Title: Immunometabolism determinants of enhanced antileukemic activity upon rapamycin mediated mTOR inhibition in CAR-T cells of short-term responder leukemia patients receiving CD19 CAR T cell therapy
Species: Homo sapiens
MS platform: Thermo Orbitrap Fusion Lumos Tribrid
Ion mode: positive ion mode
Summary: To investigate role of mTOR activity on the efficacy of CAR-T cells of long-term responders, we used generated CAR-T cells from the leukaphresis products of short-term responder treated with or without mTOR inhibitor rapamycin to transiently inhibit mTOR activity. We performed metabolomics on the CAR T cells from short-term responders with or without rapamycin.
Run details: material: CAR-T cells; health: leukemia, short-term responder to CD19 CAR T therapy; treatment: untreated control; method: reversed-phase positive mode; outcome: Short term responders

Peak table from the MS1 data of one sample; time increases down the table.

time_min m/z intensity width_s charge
14.59 299.0620 1.1e6 4 -
14.59 149.0448 7.1e5 3 -
14.59 178.2877 5.9e5 8 -
14.59 184.0734 3.9e5 29 -
14.60 549.4161 1.4e6 9 -
14.60 248.0590 7.9e5 2 -
14.60 149.6015 6.4e5 3 -
14.60 370.3314 6.2e5 10 -
14.60 383.1678 5.9e5 136 -
14.60 416.3373 5.4e5 47 -
14.60 363.2191 5.2e5 4 -
14.60 496.3116 4.5e5 8 -
14.60 165.1274 4.5e5 8 -
14.60 906.6713 4.2e5 3 -
14.60 313.2011 3.6e5 11 -
14.60 432.2956 3.2e5 9 -
14.61 191.1067 4.9e5 75 -
14.61 388.2694 4.5e5 10 -
14.61 285.1321 4.2e5 11 -
14.61 155.0702 3.9e5 4 -
14.61 426.2699 3.4e5 5 -
14.62 413.2157 6.3e5 42 -
14.62 527.4032 6.1e5 6 -
14.62 539.2835 4.7e5 4 -
14.62 174.9569 3.7e5 8 -
14.62 379.2113 3.5e5 9 -
14.63 480.3088 1.6e6 5 1
14.63 272.2586 4.2e5 4 -
14.63 137.0597 3.7e5 3 -
14.63 279.1208 3.7e5 3 -
14.63 276.1806 3.3e5 8 -
14.63 424.2547 3.2e5 5 -
14.64 389.3051 8.4e5 6 -
14.64 395.2049 6.1e5 87 -
14.64 343.7875 5.8e5 27 -
14.64 425.3265 5.4e5 10 -
14.64 497.2364 3.8e5 11 -
14.64 199.0965 3.6e5 16 -
14.65 465.2844 4.0e5 13 -
14.65 287.1486 4.0e5 11 -
14.65 459.2582 3.6e5 8 -
14.65 379.2838 3.3e5 10 -
14.65 544.4209 3.1e5 7 -
14.66 705.5820 1.3e6 77 -
14.66 365.3048 9.6e5 10 -
14.66 333.2789 6.6e5 6 -
14.66 335.2581 5.4e5 11 -
14.66 474.2697 3.8e5 6 -
14.66 293.2478 3.2e5 5 -
14.66 165.9910 2.9e5 3 -
14.67 752.5584 1.3e6 64 -
14.67 283.2631 9.4e5 5 -
14.67 467.3006 4.7e5 18 -
14.67 338.2774 4.2e5 10 -
14.67 512.3066 4.0e5 12 -
14.67 442.3530 3.7e5 4 -
14.68 351.2893 8.3e5 8 -
14.68 391.2831 8.1e5 8 -
14.68 263.1640 5.0e5 9 -
14.68 443.2633 4.9e5 103 -
14.68 376.1964 4.8e5 14 -
14.68 311.2583 4.4e5 25 -
14.68 377.2671 4.0e5 6 -
14.68 409.2948 3.9e5 6 -
14.68 339.2165 3.9e5 14 -
14.68 533.2564 3.7e5 5 -
14.69 369.2998 1.0e6 5 -
14.69 730.5941 6.5e5 43 -
14.69 423.2370 5.8e5 30 -
14.69 439.2698 5.3e5 17 -
14.69 315.1802 4.3e5 25 -
14.69 330.1607 3.8e5 11 -
14.69 337.2370 3.6e5 4 -
14.70 194.0093 1.2e6 4 -
14.70 414.3578 6.4e5 11 -
14.70 483.2948 5.3e5 14 -
14.70 357.1522 5.2e5 111 -
14.70 371.2053 5.0e5 4 -
14.70 480.3354 4.7e5 3 -
14.70 464.2486 4.4e5 6 -
14.70 184.0734 4.3e5 10 -
14.70 359.1678 4.2e5 5 -
14.70 504.3171 4.2e5 7 -
14.70 314.1965 3.9e5 10 -
14.70 499.2892 3.8e5 7 -
14.70 811.6692 3.7e5 5 -
14.70 329.0051 3.7e5 6 -
14.71 395.2774 1.0e6 9 -
14.71 469.2412 5.8e5 55 -
14.71 505.3899 5.4e5 12 -
14.71 225.1487 5.4e5 12 -
14.71 815.6970 4.3e5 7 -
14.71 493.3511 4.2e5 20 -
14.71 573.2882 4.2e5 8 -
14.71 185.1172 3.6e5 6 -
14.71 194.1176 3.6e5 2 -
14.72 428.3372 5.5e5 13 -
14.72 485.2362 4.4e5 4 -
14.72 226.1802 3.6e5 6 -
14.72 137.0597 3.5e5 5 -
14.72 411.3107 2.9e5 7 -
14.73 766.5747 8.6e5 64 -
14.73 369.1248 6.1e5 3 -
14.73 854.5819 5.7e5 4 -
14.73 351.2529 5.1e5 8 -
14.73 430.2437 4.2e5 13 -
14.73 407.2427 4.0e5 19 -
14.73 555.2777 3.7e5 10 -
14.73 379.1729 3.2e5 3 -
14.74 810.5564 7.4e5 5 -
14.74 751.5458 4.8e5 18 -
14.74 286.1650 4.5e5 36 -
14.74 702.2139 4.2e5 10 -
14.74 478.2648 3.8e5 6 -
14.74 453.2097 3.7e5 12 -
14.75 729.5906 1.3e6 50 -
14.75 100.0136 4.4e5 8 -
14.75 455.2645 4.3e5 27 -
14.75 830.5673 4.0e5 6 -
14.75 380.3242 3.4e5 3 -
14.76 281.2477 7.4e5 16 -
14.76 530.3244 7.2e5 5 -
14.76 393.2999 5.5e5 46 -
14.76 221.1174 5.0e5 48 -
14.76 495.2575 3.8e5 13 -
14.76 456.3685 3.6e5 6 -
14.76 511.2510 3.5e5 8 -
14.76 394.2059 3.5e5 5 -
14.77 299.2583 1.6e6 6 -
14.77 766.5319 9.2e5 6 1
14.77 761.5872 7.7e5 87 -
14.77 256.1545 4.1e5 24 -
14.77 495.2972 3.7e5 8 -
14.77 138.0999 3.3e5 5 -
14.78 370.3315 6.9e5 6 -
14.78 161.1325 5.5e5 52 -
14.78 628.1946 4.7e5 9 -
14.79 411.2748 4.5e5 14 -
14.79 335.2581 4.2e5 5 -
14.79 457.2045 3.0e5 5 -
14.80 678.4786 1.3e6 4 1
14.80 722.5050 1.1e6 5 -
14.80 805.5544 5.8e5 23 -
14.80 293.2113 4.7e5 10 -
14.80 165.1274 4.2e5 5 -
14.80 491.3737 3.8e5 5 -
14.80 287.1486 3.7e5 4 -
14.80 169.9773 3.5e5 4 -
14.80 362.2541 3.4e5 3 -
14.81 634.4525 9.5e5 6 1
14.81 480.3093 6.9e5 5 -
14.81 101.5087 5.1e5 57 -
14.81 167.0703 4.4e5 37 -
14.81 532.3091 4.3e5 15 -
14.81 227.2007 4.3e5 5 -
14.81 432.2957 4.2e5 16 -
14.81 627.5345 4.1e5 9 -
14.81 426.2699 3.9e5 2 -
14.81 437.2549 3.7e5 10 -
14.81 433.3309 3.3e5 3 -
14.82 111.5218 1.3e6 10 -
14.82 365.1945 6.3e5 44 -
14.82 349.2005 4.5e5 3 -
14.82 100.0135 4.5e5 3 -
14.82 449.2903 3.5e5 3 -
14.82 377.2672 3.4e5 6 -
14.83 395.3157 6.6e5 50 -
14.83 363.2894 5.3e5 8 -
14.83 767.5782 4.5e5 4 -
14.83 269.2112 4.3e5 9 -
14.83 253.2164 4.2e5 5 -
14.83 552.3372 3.2e5 7 -
14.84 590.4264 9.1e5 7 1
14.84 430.3529 7.3e5 13 -
14.84 337.1629 6.8e5 83 -
14.84 696.4748 5.9e5 16 -
14.84 515.2466 5.2e5 18 -
14.84 686.4398 4.9e5 9 -
14.84 381.2999 4.5e5 14 -
14.84 347.2947 3.9e5 5 -
14.84 225.1487 3.8e5 7 -
14.85 321.2790 2.1e6 5 1
14.85 384.3473 1.4e6 9 -
14.85 356.3159 1.2e6 5 -
14.85 361.2721 7.1e5 6 -
14.85 477.2304 5.1e5 17 -
14.85 464.2488 4.8e5 7 -
14.85 233.1538 4.1e5 5 -
14.85 229.1437 4.0e5 9 -
14.85 279.1952 4.0e5 6 -
14.85 409.3313 3.9e5 8 -
14.86 679.4480 1.3e6 16 -
14.86 546.4004 9.6e5 6 1
14.86 440.3736 5.5e5 13 -
14.86 469.2414 4.5e5 8 -
14.86 421.3311 4.5e5 13 -
14.86 424.2544 4.3e5 9 -
14.86 423.1993 4.2e5 5 -
14.86 309.2791 3.8e5 8 -
14.87 321.3153 1.1e6 8 -
